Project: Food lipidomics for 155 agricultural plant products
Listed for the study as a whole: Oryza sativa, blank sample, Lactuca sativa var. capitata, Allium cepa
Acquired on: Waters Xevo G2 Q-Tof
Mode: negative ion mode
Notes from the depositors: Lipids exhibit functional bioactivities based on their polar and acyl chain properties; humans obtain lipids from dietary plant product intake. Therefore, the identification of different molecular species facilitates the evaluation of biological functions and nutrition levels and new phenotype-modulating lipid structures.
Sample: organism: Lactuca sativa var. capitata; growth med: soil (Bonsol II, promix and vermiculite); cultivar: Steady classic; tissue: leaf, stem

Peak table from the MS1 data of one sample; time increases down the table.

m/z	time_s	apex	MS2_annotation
941.486	283	1.8e3
660.531	283	9.1e2
951.513	284	5.6e4
965.531	284	1.4e3
968.505	285	3.3e3
990.537	285	2.1e3
1003.480	285	9.6e2
993.525	285	7.9e2
989.542	285	1.8e3
844.586	285	8.8e2
827.588	287	2.6e3
898.669	288	8.5e2
860.648	289	1.4e4	C47H90NO12-
814.644	289	7.4e3
877.639	289	5.6e3
912.612	289	1.9e3
176.845	289	1.8e3
900.663	289	7.3e2
850.620	290	6.7e3	C46H89ClNO10-
903.656	290	1.4e3
840.653	290	1.2e3
887.674	290	1.1e3
180.841	291	1.2e3
876.640	292	1.6e3
913.615	292	1.1e3
1017.669	292	9.1e2
178.843	292	2.6e3
695.468	293	1.0e3
671.468	294	1.5e3
951.518	294	9.3e2
953.525	295	1.4e3
935.520	295	1.0e4
450.351	295	2.3e3
925.493	295	9.6e2
197.810	295	7.3e2
832.615	298	1.8e3
833.607	299	9.1e2
767.563	299	8.5e2
833.618	299	8.4e2
461.402	301	1.5e3
874.667	302	3.6e3
927.633	302	9.0e2
874.660	302	3.6e3
828.660	302	1.5e3
864.634	302	3.9e3
891.653	303	1.7e3
926.625	303	1.2e3
180.842	303	1.1e3
804.571	303	7.4e2
770.571	303	2.8e3
829.659	303	7.6e2
503.412	304	4.6e3
953.530	304	2.7e3
969.536	305	1.2e3
109.040	305	7.2e2
844.653	305	1.0e3
969.529	306	1.2e3
802.571	306	8.5e2
834.623	306	1.4e3
180.839	306	1.3e3
861.645	306	7.6e2
952.506	306	7.4e2
693.450	307	8.7e2
954.543	307	7.6e2
533.459	308	1.5e3
626.548	308	1.1e3
842.596	308	1.0e3
802.553	308	8.4e2
695.471	308	1.1e3
858.629	308	7.3e2
599.530	308	7.3e2
883.540	309	1.3e3
884.542	309	1.3e3
609.558	309	2.9e3
688.567	309	6.2e3
715.586	309	5.4e3
698.594	310	5.8e3
652.590	310	3.8e3
178.841	310	2.2e3
176.842	310	1.8e3
955.534	311	2.2e3
395.388	311	2.0e3
1545.125	311	1.9e3
987.564	311	1.0e3
1288.932	312	3.6e3
992.530	312	7.3e2
989.505	313	2.5e3
927.509	313	2.2e3
195.809	313	7.5e2
937.535	314	4.6e5
951.552	314	1.1e4
954.534	315	4.0e3
1081.414	316	9.3e2
888.680	317	5.6e3
842.672	317	2.4e3
905.676	318	1.2e3
1005.542	318	9.4e2
976.557	319	1.8e3
975.564	319	1.7e3
988.569	319	9.5e2
905.666	319	9.4e2
878.650	320	1.5e3
879.643	321	1.7e3
997.557	322	9.4e3
654.608	323	9.4e2
717.604	324	2.7e3
690.583	324	2.6e3
1014.547	324	1.3e3
862.659	324	9.1e2
873.688	324	7.8e2
988.545	324	7.6e2
987.527	324	8.1e2
707.519	324	9.8e2
672.572	325	5.4e3
178.842	325	3.6e3
176.843	325	2.5e3
180.841	325	1.6e3
695.468	325	1.2e3
872.683	325	1.2e3
682.601	325	7.2e3
699.591	325	5.6e3
729.602	325	4.8e3
702.582	325	5.6e3
812.627	325	9.5e2
842.598	325	8.9e2
666.605	326	2.1e3
671.465	326	1.2e3
734.569	326	9.5e2
842.582	326	9.2e2
109.041	326	7.7e2
764.579	326	1.0e3
693.451	326	9.1e2
684.606	326	1.0e3
802.597	326	8.7e2
712.611	326	3.2e3
671.470	327	1.3e3
795.592	327	7.4e2
765.617	327	2.4e3
811.625	327	2.4e3
801.595	328	1.2e3
1000.740	328	1.0e3
893.661	328	8.9e2
867.640	329	1.3e3
1001.746	329	7.8e2
559.475	329	2.9e3
1000.565	329	7.5e2
868.624	329	1.0e3
892.673	329	9.2e2
894.654	329	9.0e2
902.702	330	1.3e3
856.686	330	9.3e2
798.603	331	3.6e3
929.516	331	1.4e3
990.503	331	9.7e2
978.560	331	9.2e2
927.508	332	1.8e3
930.504	332	8.4e2
937.537	333	7.1e4
975.559	333	1.8e3
952.552	333	1.4e3
951.546	333	1.3e3
180.841	333	1.2e3
987.558	333	1.1e3
1003.555	333	7.5e2
954.534	334	3.4e3
976.561	334	2.1e3
928.510	335	9.9e2
937.774	335	8.2e2
929.509	335	1.3e3
684.616	337	1.4e3
872.682	337	7.4e2
561.491	338	9.8e2
871.622	338	8.9e2
881.651	339	8.3e3
726.626	341	2.9e4	C43H84NO7-
680.621	341	1.7e4	C42H83NO5 [M-H]-
716.598	341	9.3e3	C42H83NO5 [M+Cl]-
743.617	341	9.1e3
778.587	341	3.1e3
764.654	341	2.2e3
765.646	341	2.1e3
766.638	342	1.1e3
559.474	344	1.8e3
917.716	345	3.2e3
824.618	345	2.0e3
906.682	345	3.1e3
797.612	345	1.8e3
871.720	345	1.1e3
933.701	346	1.4e3
871.698	346	1.2e3
1063.719	346	7.6e2
423.421	346	5.8e3
916.712	346	5.0e3
908.681	346	1.9e3
812.619	346	1.5e3
934.698	346	1.4e3
968.668	346	1.2e3
907.690	347	1.7e3
886.653	347	9.1e2
909.674	347	7.7e2
109.040	347	7.2e2
1073.736	347	4.8e3
1063.707	347	1.1e3
969.669	347	7.5e2
1064.706	347	1.2e3
895.674	347	1.1e3
869.652	348	3.7e3
671.475	348	1.1e3
693.450	348	7.4e2
896.674	349	8.0e2
881.652	350	3.7e3
871.640	350	1.5e3
1079.744	350	1.1e3
1007.738	350	1.1e3
671.473	351	8.5e2
176.842	351	1.1e3
767.670	351	9.8e2
938.541	351	8.4e2
718.612	351	4.3e3
745.633	351	3.2e3
857.651	351	3.1e3
682.635	351	2.4e3
728.640	352	5.9e3
683.641	352	1.8e3
671.466	352	1.1e3
858.653	353	2.5e3
780.604	353	1.5e3
895.666	353	1.6e3
695.466	353	1.0e3
176.846	354	7.4e2
700.605	355	3.8e3
710.632	355	1.6e4	C43H84NO6-
727.622	355	3.6e3
664.627	355	2.1e3
1028.741	355	1.4e3
762.592	355	1.1e3
694.635	355	1.0e3
671.478	355	9.1e2
1027.740	356	1.9e3
740.641	357	2.6e3
757.638	357	1.2e3
176.844	357	8.5e2
883.669	358	1.4e4
873.642	358	2.0e3
900.667	358	1.0e3
764.600	358	7.7e2
515.499	359	8.9e2
693.440	359	7.9e2
587.506	360	4.9e3
588.503	360	1.6e3
845.655	361	2.6e3
514.501	361	1.5e3
909.679	361	9.0e2
826.635	362	8.1e3	PE 42:2, C47H90NO8P [M-H]-
857.652	362	2.5e3
764.611	362	1.9e3
869.561	365	9.7e3
712.646	366	3.1e3
702.616	367	1.5e3
871.662	367	1.5e3
729.639	368	1.2e3
1003.749	369	1.4e3
850.642	369	9.9e2
708.652	370	2.8e3
859.667	371	1.2e4
754.657	371	6.2e3
806.622	371	1.0e3
1004.751	371	8.4e2
771.646	371	2.7e3
849.643	371	1.7e3
724.645	371	1.2e3
806.616	371	7.6e2
744.628	372	2.9e3
1029.763	372	5.1e3
176.843	372	7.5e2
587.508	374	1.1e3
588.508	374	7.7e2
1127.722	374	7.7e2
693.450	374	7.4e2
915.695	375	1.1e3
914.681	375	9.3e2
887.689	375	1.1e3
915.685	375	9.1e2
875.651	376	1.0e3
885.682	376	5.0e3
869.557	376	1.8e3
937.533	377	7.2e2
452.453	378	1.0e3
1055.780	378	8.1e2
451.453	379	3.4e3
914.689	379	1.1e3
1057.769	379	9.7e2
693.454	380	9.6e2
695.472	380	1.0e3
109.041	381	7.7e2
669.451	381	7.2e2
178.843	381	1.9e3
746.647	381	9.8e2
756.673	382	1.1e3
1005.764	385	1.3e4
738.663	385	2.5e3
1103.728	385	1.6e3
755.651	385	9.7e2
1068.763	385	7.5e2
728.636	386	7.2e2
180.841	388	9.2e2
1031.780	388	3.1e3
1032.780	389	2.4e3
176.844	389	1.1e3
1033.783	390	8.8e2
914.681	390	7.7e2
854.669	391	9.0e2
1006.755	392	8.1e2
854.660	393	9.8e2
1032.771	393	8.5e2
545.497	394	9.1e2
695.466	395	1.7e3
671.468	395	1.7e3
740.684	395	9.4e2
1443.945	395	8.1e2
669.444	396	1.1e3
696.467	396	7.2e2
176.845	397	8.6e2
1057.797	397	7.6e2
887.699	398	1.5e3
542.532	398	1.1e3
180.840	399	9.7e2
1443.929	399	1.1e3
176.843	399	1.0e3
534.506	399	7.7e2
1444.932	400	7.7e2
671.467	402	1.4e3
1007.774	402	1.1e3
109.040	404	9.0e2
533.495	404	1.4e3
178.842	405	1.5e3
672.474	406	1.0e3
1033.807	407	1.2e3
693.451	408	1.2e3
669.451	408	8.5e2
696.470	408	8.1e2
1033.799	408	1.9e3
1034.800	409	1.1e3
694.455	410	8.1e2
479.486	411	2.9e3
176.845	411	1.0e3
693.458	411	9.6e2
480.489	412	9.7e2
862.621	413	3.8e3
671.468	414	1.5e3
1445.954	414	1.1e3
693.457	414	1.0e3
178.842	415	1.7e3
1446.950	416	1.3e3
669.459	417	7.4e2
682.615	419	8.1e2
176.844	422	1.1e3
793.620	422	9.4e2
109.041	423	1.1e3
695.468	424	1.6e3
176.842	424	9.4e2
794.625	425	1.0e3
671.468	427	1.6e3
795.634	428	8.3e2
693.450	428	1.1e3
561.526	429	1.5e3
562.528	431	1.0e3
671.467	434	1.6e3
562.531	434	7.3e2
561.527	435	2.1e3
178.843	436	1.7e3
176.843	439	1.2e3
533.529	439	7.9e2
533.537	440	1.3e3
507.513	442	1.2e3
696.472	443	8.5e2
672.471	444	8.1e2
671.468	448	1.7e3
176.844	449	9.7e2
627.576	449	9.6e2
672.471	449	7.2e2
943.759	452	1.5e3
857.671	452	8.0e2
858.689	452	8.3e2
944.758	453	1.4e3
857.683	453	8.4e2
669.459	453	7.2e2
683.619	454	1.1e3
669.452	455	9.1e2
695.466	456	1.9e3
693.451	456	1.7e3
696.470	456	1.5e3
671.466	456	2.2e3
672.465	466	7.9e2
176.842	467	1.0e3
561.563	467	2.9e3
749.621	470	3.8e3
750.623	471	1.4e3
696.471	471	9.2e2
748.617	471	7.1e3
